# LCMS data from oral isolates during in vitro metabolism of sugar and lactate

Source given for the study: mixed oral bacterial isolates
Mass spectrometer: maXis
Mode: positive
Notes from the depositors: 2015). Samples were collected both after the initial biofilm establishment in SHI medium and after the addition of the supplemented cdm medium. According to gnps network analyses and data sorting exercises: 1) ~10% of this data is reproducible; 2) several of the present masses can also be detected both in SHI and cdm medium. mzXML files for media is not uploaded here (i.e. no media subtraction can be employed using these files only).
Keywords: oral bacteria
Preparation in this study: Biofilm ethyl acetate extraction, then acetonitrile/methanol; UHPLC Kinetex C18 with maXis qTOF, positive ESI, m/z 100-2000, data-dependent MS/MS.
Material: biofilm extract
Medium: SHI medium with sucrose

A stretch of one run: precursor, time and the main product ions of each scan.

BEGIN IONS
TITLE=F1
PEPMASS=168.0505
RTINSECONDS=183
86.061 550
91.052 528
103.057 999
107.047 662
109.991 393
115.054 741
116.058 696
118.063 517
125.095 595
126.842 662
128.985 573
136.101 494
139.122 618
140.050 606
142.064 438
143.998 449
149.102 730
150.063 505
151.003 505
154.016 651
159.041 674
160.054 707
END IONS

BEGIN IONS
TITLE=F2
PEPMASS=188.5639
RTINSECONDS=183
105.069 131
119.041 118
126.003 124
127.008 126
128.949 137
137.047 129
141.036 129
146.058 150
149.114 131
150.039 118
154.063 148
156.083 247
159.041 141
160.051 169
163.909 120
164.945 129
165.037 135
166.015 126
167.061 131
168.051 999
170.094 120
172.958 122
176.061 308
176.090 133
177.054 253
180.057 122
184.086 131
185.051 124
END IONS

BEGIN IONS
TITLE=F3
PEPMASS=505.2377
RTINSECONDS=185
178.050 50
193.134 53
196.075 51
242.023 60
249.091 114
250.097 77
267.099 262
268.101 67
279.120 52
285.110 264
286.113 82
295.097 567
296.098 75
297.129 78
298.119 44
301.109 46
303.123 159
304.114 69
313.106 999
314.109 157
315.102 55
331.117 725
332.119 118
335.104 48
345.077 52
479.289 49
503.220 46
505.231 516
END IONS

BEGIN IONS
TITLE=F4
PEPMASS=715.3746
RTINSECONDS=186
249.089 41
267.099 55
285.112 75
295.096 600
296.098 74
303.121 52
313.107 966
314.110 141
331.117 850
332.121 118
505.232 999
506.234 308
507.237 40
523.243 626
524.248 197
END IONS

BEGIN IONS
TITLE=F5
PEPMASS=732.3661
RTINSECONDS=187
249.208 122
267.098 200
283.047 120
285.108 154
311.069 390
312.086 275
313.088 154
329.078 519
330.095 586
331.098 147
348.107 999
349.112 278
377.004 119
409.219 115
410.053 120
442.466 119
475.187 166
477.237 166
493.210 445
520.327 120
521.202 501
522.222 921
523.220 190
538.198 117
540.233 916
540.332 124
541.229 177
542.234 207
END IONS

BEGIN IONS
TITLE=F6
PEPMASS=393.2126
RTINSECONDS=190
120.976 84
126.981 101
149.017 98
158.069 71
166.983 70
188.951 82
211.137 74
220.959 68
221.018 129
228.835 84
243.937 67
255.029 82
285.083 84
289.038 96
299.123 79
301.092 84
303.119 70
311.161 67
311.938 81
325.136 87
331.001 82
339.990 73
346.124 85
348.011 107
348.107 112
349.001 94
366.410 94
393.211 999
END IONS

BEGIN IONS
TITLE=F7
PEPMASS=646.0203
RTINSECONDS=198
101.949 61
131.007 76
198.984 82
207.056 76
211.147 86
226.020 69
228.980 67
262.037 75
283.071 62
305.118 63
315.067 71
330.162 62
343.102 72
383.021 71
432.302 67
437.161 104
438.173 71
443.769 62
445.065 92
447.820 80
455.080 79
482.023 63
488.146 72
509.170 74
547.973 88
602.003 63
644.010 999
646.014 107
END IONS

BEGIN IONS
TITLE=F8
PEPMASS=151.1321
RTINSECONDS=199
94.075 52
100.959 80
106.001 50
107.084 84
118.061 77
120.080 77
122.100 71
125.060 55
132.002 77
133.010 50
134.094 164
135.104 999
135.142 84
136.107 100
149.124 62
151.131 103
END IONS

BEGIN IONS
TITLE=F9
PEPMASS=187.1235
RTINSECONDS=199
98.021 136
105.996 212
110.084 136
123.029 136
124.007 171
125.051 460
125.075 185
128.002 136
134.054 652
136.009 183
143.059 847
151.087 152
152.064 841
153.066 234
155.069 136
159.031 148
161.071 999
164.037 136
164.076 313
165.075 144
165.139 508
166.145 150
170.071 193
171.092 138
173.079 679
175.079 463
179.050 193
182.130 140
END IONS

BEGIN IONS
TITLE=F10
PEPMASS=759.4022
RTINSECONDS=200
249.091 237
267.102 439
268.109 105
285.111 432
286.115 189
293.119 153
303.122 307
304.129 101
311.127 149
312.131 157
314.142 77
329.133 129
339.121 477
340.127 109
357.131 383
358.142 197
375.141 502
376.145 93
395.178 78
549.256 999
550.265 408
550.330 97
565.254 84
566.251 75
567.269 674
568.269 322
569.266 125
715.457 111
END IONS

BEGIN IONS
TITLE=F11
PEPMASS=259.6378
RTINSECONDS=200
121.066 146
122.038 166
128.998 130
136.075 144
143.060 155
152.057 144
160.147 185
165.030 126
165.138 126
166.062 122
167.156 128
177.039 128
186.011 140
186.994 142
211.105 119
211.148 166
216.126 158
230.121 144
239.126 297
248.128 855
248.172 130
249.096 178
250.121 230
255.134 119
256.124 124
256.844 126
257.132 999
257.249 133
END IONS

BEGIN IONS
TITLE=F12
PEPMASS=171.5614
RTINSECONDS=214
91.052 83
95.978 78
105.997 84
109.076 78
120.045 109
125.071 91
125.989 81
127.035 103
130.063 88
137.045 80
138.053 88
139.049 102
142.044 177
144.081 81
151.047 344
153.062 77
154.071 88
158.948 88
159.039 80
160.052 999
160.130 91
160.160 84
161.058 81
163.011 91
165.032 75
166.999 83
168.036 127
169.056 539
END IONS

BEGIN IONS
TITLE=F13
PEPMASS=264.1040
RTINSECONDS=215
91.056 69
103.055 74
120.080 112
132.031 65
137.051 88
138.056 65
142.040 66
159.044 126
160.050 95
162.085 66
163.044 73
169.055 81
172.112 65
182.077 66
187.027 78
190.055 69
192.999 77
197.082 73
199.124 70
210.051 70
211.038 88
219.023 68
222.043 119
227.125 66
245.128 69
256.063 67
262.099 102
264.102 999
END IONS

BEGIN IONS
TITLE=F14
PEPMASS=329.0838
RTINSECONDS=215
136.010 107
170.006 105
177.024 191
185.024 87
205.017 107
231.072 105
235.070 96
242.010 109
246.078 124
249.073 142
251.129 89
256.077 94
262.930 111
267.109 209
268.116 120
269.114 131
283.074 558
284.070 120
292.085 116
301.086 786
302.087 238
309.094 91
313.106 131
319.096 527
320.095 105
321.097 85
327.109 85
329.081 999
END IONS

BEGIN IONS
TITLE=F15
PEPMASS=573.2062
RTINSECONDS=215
112.991 135
246.042 164
256.050 152
267.106 147
271.181 173
276.086 152
283.076 399
285.088 142
296.143 166
301.085 999
303.088 130
317.158 169
319.095 799
320.102 133
329.083 546
329.150 195
331.079 185
337.017 157
338.993 138
344.951 128
347.087 909
348.089 159
366.029 128
380.990 154
387.098 161
405.052 159
527.207 157
573.206 228
END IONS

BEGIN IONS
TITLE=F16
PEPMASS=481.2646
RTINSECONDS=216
95.087 98
235.140 130
237.117 106
257.010 104
267.112 86
296.948 114
307.047 86
319.089 92
329.088 75
337.064 104
347.068 84
351.965 71
386.945 122
391.110 96
404.714 114
407.216 75
412.887 106
414.867 90
419.166 82
421.141 84
433.002 133
438.060 153
442.139 120
456.775 124
456.929 73
460.829 71
479.300 73
481.261 999
END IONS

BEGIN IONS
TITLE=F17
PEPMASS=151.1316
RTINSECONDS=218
90.908 81
107.996 75
110.009 84
120.080 66
121.083 84
123.096 68
124.025 84
128.019 77
132.000 82
134.096 392
135.105 999
136.103 191
136.847 52
137.113 87
148.112 91
151.133 267
END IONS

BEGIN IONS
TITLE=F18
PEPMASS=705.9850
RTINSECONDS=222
195.103 67
211.948 100
259.976 107
375.055 118
375.853 82
393.839 74
430.884 132
436.829 72
437.012 92
468.987 83
502.220 62
526.516 89
530.899 76
540.337 103
586.986 82
601.037 63
602.020 152
604.042 91
613.415 87
620.925 94
622.029 121
641.928 100
644.009 999
645.011 199
646.007 78
648.708 62
648.956 116
677.989 67
END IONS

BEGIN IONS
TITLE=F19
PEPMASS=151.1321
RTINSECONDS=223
94.085 100
105.057 66
105.954 85
106.071 81
107.068 85
111.947 88
112.006 80
114.842 53
118.982 121
119.071 71
120.081 300
121.086 80
128.017 60
132.006 65
133.088 80
134.096 339
134.940 60
135.104 999
136.104 171
137.003 53
140.954 50
147.000 69
149.058 49
151.129 261
END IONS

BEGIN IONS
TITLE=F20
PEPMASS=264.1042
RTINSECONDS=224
122.985 94
128.042 56
134.008 43
138.056 130
142.043 95
151.044 58
154.039 44
154.076 47
156.031 51
159.011 144
169.006 80
170.006 52
171.092 50
174.998 47
179.233 50
190.057 85
193.031 43
195.027 44
199.061 63
199.118 65
202.143 43
204.083 56
227.072 84
231.048 54
245.079 47
245.125 135
262.111 44
264.102 999
END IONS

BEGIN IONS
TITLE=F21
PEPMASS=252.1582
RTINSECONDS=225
120.083 138
122.029 124
123.043 147
134.905 110
157.075 95
158.036 117
163.026 95
164.899 113
168.985 88
171.007 86
174.996 79
181.044 95
194.118 97
207.059 83
211.959 56
212.136 88
214.919 135
227.090 189
229.031 180
231.075 138
250.114 106
252.157 999
END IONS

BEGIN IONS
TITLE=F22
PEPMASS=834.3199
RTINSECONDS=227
273.796 87
283.074 238
299.047 317
301.086 382
302.081 125
317.059 634
318.054 131
319.096 375
320.089 190
337.101 83
344.060 100
345.055 442
346.069 704
346.191 86
347.068 159
362.963 83
364.082 898
365.083 174
408.109 87
527.196 85
543.165 243
544.177 121
545.164 187
588.144 99
589.169 112
590.191 999
591.193 286
592.184 109
END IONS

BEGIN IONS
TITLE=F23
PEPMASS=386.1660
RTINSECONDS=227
132.077 90
133.058 46
138.055 46
160.055 50
169.008 46
169.053 63
199.120 48
227.074 75
228.083 55
245.131 112
264.101 999
265.105 95
266.110 50
283.072 186
284.076 49
299.048 122
300.051 53
301.084 202
302.083 55
317.056 175
319.098 118
320.092 56
323.087 47
329.083 62
345.051 107
346.059 53
352.021 50
364.084 45
END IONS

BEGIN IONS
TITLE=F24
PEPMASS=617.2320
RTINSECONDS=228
125.995 416
236.041 348
247.932 348
267.100 354
283.074 379
292.936 323
301.089 999
311.949 323
331.963 403
352.943 323
353.958 348
364.086 391
368.994 366
370.969 341
375.915 360
393.968 416
394.965 391
415.974 509
449.181 323
455.986 707
457.990 416
475.980 453
477.933 372
478.001 496
540.006 912
558.017 664
581.478 360
590.602 366
END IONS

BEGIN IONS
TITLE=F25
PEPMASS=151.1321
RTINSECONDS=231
91.071 47
99.001 50
100.993 46
104.009 60
107.067 64
107.090 46
108.985 46
111.005 64
119.075 77
120.059 68
120.080 112
122.102 58
124.056 63
128.017 50
130.018 55
132.002 72
134.096 355
135.104 999
136.110 148
145.062 60
149.007 45
151.132 186
END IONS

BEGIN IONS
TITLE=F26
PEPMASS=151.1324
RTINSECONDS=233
91.056 84
103.039 84
106.065 58
108.081 74
110.007 80
116.048 61
120.083 74
128.017 74
131.999 46
132.079 91
133.014 76
134.095 565
135.104 999
136.108 232
138.892 44
143.055 78
144.040 86
149.121 93
151.129 385
END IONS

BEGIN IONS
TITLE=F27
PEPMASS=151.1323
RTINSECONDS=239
88.011 67
91.054 72
94.062 53
104.049 60
106.067 75
107.072 76
108.071 64
110.007 63
120.080 104
132.001 85
134.098 432
135.104 999
136.107 115
141.958 66
142.915 40
151.132 330
END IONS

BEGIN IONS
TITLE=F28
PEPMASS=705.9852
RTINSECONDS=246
211.154 121
312.902 131
314.996 108
318.958 93
321.130 99
331.947 108
336.948 114
337.116 112
349.978 114
453.994 123
477.490 127
484.416 114
500.064 108
518.042 103
553.981 129
579.526 105
589.650 151
598.040 99
602.082 101
610.722 118
627.992 131
644.008 999
645.007 250
646.006 183
657.823 110
677.357 105
704.221 142
705.980 159
END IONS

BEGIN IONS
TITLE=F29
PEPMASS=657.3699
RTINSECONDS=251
135.005 137
236.047 111
292.983 153
354.010 75
382.853 124
384.924 127
392.027 171
399.296 140
416.437 150
426.977 70
432.054 127
439.102 145
440.851 132
442.998 93
452.926 116
453.002 140
454.452 142
460.740 114
460.855 148
505.405 215
522.468 122
538.007 153
548.775 148
551.178 142
567.231 91
594.225 101
622.011 83
657.366 999
END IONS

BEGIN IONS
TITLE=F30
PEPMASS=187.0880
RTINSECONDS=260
105.002 74
111.041 85
116.033 93
116.971 87
119.048 158
120.045 125
128.962 65
132.082 60
134.097 79
139.000 86
140.036 91
140.140 65
142.026 68
146.061 91
149.124 71
155.058 67
159.069 63
159.091 130
160.984 64
161.072 63
163.934 89
164.113 63
167.055 71
169.076 76
170.118 60
171.077 98
173.076 67
187.086 999
END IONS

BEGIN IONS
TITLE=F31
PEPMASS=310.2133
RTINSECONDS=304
101.951 61
126.097 72
130.931 57
160.137 80
161.136 75
214.913 69
229.845 52
230.887 98
230.951 89
231.038 96
237.030 58
239.106 75
250.178 999
250.228 55
251.187 162
253.202 75
259.088 72
259.928 90
262.098 86
271.076 52
271.109 78
271.260 81
279.137 98
289.049 58
298.112 95
308.188 50
310.211 187
END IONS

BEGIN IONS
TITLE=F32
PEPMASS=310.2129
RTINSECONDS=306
84.961 117
94.025 117
121.062 98
128.894 100
131.005 121
146.993 115
152.052 146
152.152 106
186.975 123
195.095 200
197.058 100
219.079 111
220.011 127
227.086 85
229.932 117
232.939 127
235.110 104
246.917 100
248.000 104
248.929 171
250.176 999
251.178 311
267.002 127
274.178 111
279.103 96
289.011 102
289.113 106
308.227 125
END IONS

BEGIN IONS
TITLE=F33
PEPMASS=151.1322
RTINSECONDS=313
119.074 44
134.096 196
135.104 999
136.108 107
151.130 262
END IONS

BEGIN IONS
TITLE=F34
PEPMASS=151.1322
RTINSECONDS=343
118.061 48
119.072 62
120.080 107
132.002 51
134.097 383
135.104 999
136.107 130
151.129 170
END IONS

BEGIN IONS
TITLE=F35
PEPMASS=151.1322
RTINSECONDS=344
107.072 49
108.083 69
109.089 41
111.005 48
116.930 51
118.065 50
119.073 64
120.080 116
121.088 50
122.097 47
134.096 610
134.905 64
135.104 999
136.106 299
151.132 243
END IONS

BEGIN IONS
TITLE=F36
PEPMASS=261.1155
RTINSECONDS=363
158.039 694
164.963 568
170.048 452
180.028 347
197.118 505
199.146 505
214.931 620
215.991 452
221.033 999
237.030 557
239.044 526
253.044 420
255.942 526
258.957 316
259.082 379
END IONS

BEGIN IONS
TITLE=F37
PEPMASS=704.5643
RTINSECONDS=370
236.032 83
275.141 91
284.012 90
292.980 100
313.857 122
353.015 76
450.236 83
456.805 115
456.924 102
457.107 85
490.061 107
519.130 83
524.873 81
528.014 103
558.120 98
563.541 159
567.648 112
600.427 80
604.217 85
622.349 80
623.541 95
638.961 83
641.867 88
644.009 999
645.015 183
647.016 137
689.762 80
704.557 152
END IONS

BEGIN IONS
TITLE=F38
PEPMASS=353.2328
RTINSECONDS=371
120.972 94
159.081 112
176.140 94
193.065 110
201.931 104
228.929 127
235.076 98
243.937 88
252.980 141
253.088 127
268.106 133
279.979 127
281.062 110
284.133 137
286.948 98
295.106 92
302.084 141
307.986 125
310.948 125
325.941 104
328.955 114
331.095 88
332.654 110
348.119 118
350.227 121
351.043 100
351.129 118
353.229 999
END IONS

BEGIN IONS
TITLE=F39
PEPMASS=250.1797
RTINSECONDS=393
107.084 93
120.952 45
128.982 101
130.909 74
131.016 80
140.878 69
149.107 76
161.131 43
166.056 79
166.981 50
169.946 88
173.082 82
176.955 76
179.010 92
184.937 64
186.948 137
187.924 64
204.954 42
206.908 56
214.103 134
214.916 80
222.967 84
228.947 76
229.070 61
240.916 74
246.911 77
250.177 999
END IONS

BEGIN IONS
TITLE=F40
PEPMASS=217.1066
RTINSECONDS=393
107.012 114
137.026 116
143.003 108
143.067 82
148.102 116
168.086 84
174.990 88
176.029 112
187.014 62
187.122 106
188.115 70
193.002 66
195.009 72
195.126 54
196.775 114
204.937 102
212.006 82
215.126 86
217.104 999
END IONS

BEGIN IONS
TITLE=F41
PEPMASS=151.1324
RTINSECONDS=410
120.080 156
121.083 48
122.095 44
134.096 427
135.104 999
136.109 157
151.131 206
END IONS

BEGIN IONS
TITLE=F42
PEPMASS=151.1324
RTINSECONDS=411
106.066 72
120.080 165
121.084 60
134.096 473
135.104 999
136.107 231
151.130 269
END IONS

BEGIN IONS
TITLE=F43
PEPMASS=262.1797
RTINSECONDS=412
113.971 112
142.943 143
150.017 112
152.072 139
177.005 69
177.045 143
179.135 124
196.066 105
198.218 143
200.934 91
203.024 100
208.971 100
215.988 131
221.954 158
222.029 91
226.994 127
231.056 143
238.940 134
239.956 148
243.076 134
245.126 86
254.001 155
256.956 139
262.177 999
END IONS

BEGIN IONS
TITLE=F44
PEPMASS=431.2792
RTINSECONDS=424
112.994 170
154.944 132
173.078 123
184.951 97
231.087 137
237.024 120
249.080 123
255.961 92
257.917 144
276.950 168
288.045 158
321.968 130
327.095 132
336.904 123
337.277 137
345.994 144
350.824 154
352.843 170
360.945 125
361.997 111
364.858 116
367.066 120
370.222 149
379.190 123
379.869 104
401.060 113
423.964 113
431.273 999
END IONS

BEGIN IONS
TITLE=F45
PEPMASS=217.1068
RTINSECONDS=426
112.920 87
142.050 105
153.089 105
158.016 122
158.978 117
163.143 120
168.042 109
174.988 109
176.175 109
191.124 77
199.987 92
203.021 124
215.088 143
215.112 107
215.155 124
217.104 999
END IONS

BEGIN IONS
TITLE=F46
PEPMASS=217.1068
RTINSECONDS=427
128.987 89
131.004 107
143.084 123
150.010 91
153.938 105
154.986 123
157.074 111
159.943 127
163.146 54
170.097 131
195.120 91
196.005 83
199.029 121
204.123 77
211.016 77
217.104 999
END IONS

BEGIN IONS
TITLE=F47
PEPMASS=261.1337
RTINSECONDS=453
101.957 135
103.049 109
132.932 97
147.113 93
154.068 95
160.062 123
175.911 117
179.964 111
187.965 165
190.912 93
190.956 67
193.052 72
196.914 93
203.995 62
208.135 133
210.014 91
220.023 64
220.933 83
227.957 131
235.094 119
237.125 117
238.940 155
244.182 87
252.063 101
257.975 121
261.131 999
END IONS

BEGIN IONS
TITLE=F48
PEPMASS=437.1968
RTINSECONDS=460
98.975 73
147.097 110
162.948 71
198.978 106
217.867 67
261.854 92
266.898 73
302.911 79
311.956 90
319.047 114
325.962 110
326.117 120
326.257 67
328.962 120
349.007 118
364.922 98
365.957 142
367.955 88
370.965 108
377.367 92
378.993 83
382.048 73
395.044 87
405.031 90
418.971 71
423.989 124
429.988 100
437.192 999
END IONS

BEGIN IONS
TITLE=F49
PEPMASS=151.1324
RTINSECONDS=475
120.081 97
121.083 40
134.097 269
135.104 999
136.108 121
151.130 133
END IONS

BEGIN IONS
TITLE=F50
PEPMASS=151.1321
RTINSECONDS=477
120.081 79
134.097 360
135.104 999
136.107 166
151.132 213
END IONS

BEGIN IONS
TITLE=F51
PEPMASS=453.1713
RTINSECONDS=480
158.928 44
172.120 43
220.948 44
223.089 54
225.969 55
229.106 39
238.974 52
250.937 52
273.918 57
274.900 50
298.944 37
308.126 53
310.941 44
325.219 47
327.002 42
339.217 55
353.097 36
354.928 43
392.193 43
409.006 50
411.990 38
425.161 38
427.240 52
429.077 50
448.186 40
451.195 43
451.305 43
453.168 999
END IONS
